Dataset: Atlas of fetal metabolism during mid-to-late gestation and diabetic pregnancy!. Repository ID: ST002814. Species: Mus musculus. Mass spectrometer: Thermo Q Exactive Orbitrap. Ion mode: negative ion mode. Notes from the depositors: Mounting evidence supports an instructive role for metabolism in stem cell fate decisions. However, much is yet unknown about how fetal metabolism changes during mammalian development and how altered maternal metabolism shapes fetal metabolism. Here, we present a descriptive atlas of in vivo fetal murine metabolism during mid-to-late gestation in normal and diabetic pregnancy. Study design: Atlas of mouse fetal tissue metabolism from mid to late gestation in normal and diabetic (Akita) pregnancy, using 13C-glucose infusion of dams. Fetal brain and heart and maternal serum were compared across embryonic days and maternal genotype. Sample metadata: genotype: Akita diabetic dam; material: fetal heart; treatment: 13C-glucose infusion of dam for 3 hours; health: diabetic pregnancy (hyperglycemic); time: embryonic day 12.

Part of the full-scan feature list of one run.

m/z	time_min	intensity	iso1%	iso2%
195.044	5.16	6.0e4	-	-
74.023	5.16	5.5e4	-	-
283.078	5.16	4.1e4	-	-
357.133	5.16	3.7e4	-	-
313.931	5.16	2.8e4	-	-
233.066	5.16	2.7e4	-	-
166.046	5.16	2.3e4	-	-
549.168	5.16	2.2e4	-	-
241.038	5.16	2.0e4	-	-
220.936	5.16	1.8e4	-	-
104.034	5.16	1.7e4	-	-
321.058	5.16	1.6e4	-	-
114.935	5.16	1.2e4	-	-
112.998	5.16	1.2e4	-	-
189.039	5.21	1.8e5	-	-
203.066	5.21	1.1e5	-	-
254.015	5.21	7.6e4	-	-
192.032	5.21	5.0e4	-	-
285.093	5.21	4.5e4	-	-
136.039	5.21	4.0e4	-	-
182.012	5.21	3.6e4	-	-
320.011	5.21	2.9e4	-	-
179.020	5.21	2.2e4	-	-
134.027	5.21	1.8e4	-	-
298.913	5.21	1.7e4	-	-
94.976	5.21	1.3e4	-	-
126.904	5.26	2.3e5	-	-
284.015	5.26	1.4e5	-	-
130.050	5.26	1.1e5	-	-
155.034	5.26	1.0e5	-	-
182.955	5.26	8.0e4	-	-
425.109	5.26	4.3e4	-	-
155.045	5.26	4.2e4	-	-
404.167	5.26	3.5e4	-	-
316.116	5.26	2.7e4	-	-
121.049	5.26	2.4e4	-	-
209.023	5.26	2.4e4	-	-
262.033	5.26	2.3e4	-	-
166.047	5.26	1.8e4	-	-
193.035	5.26	1.6e4	-	-
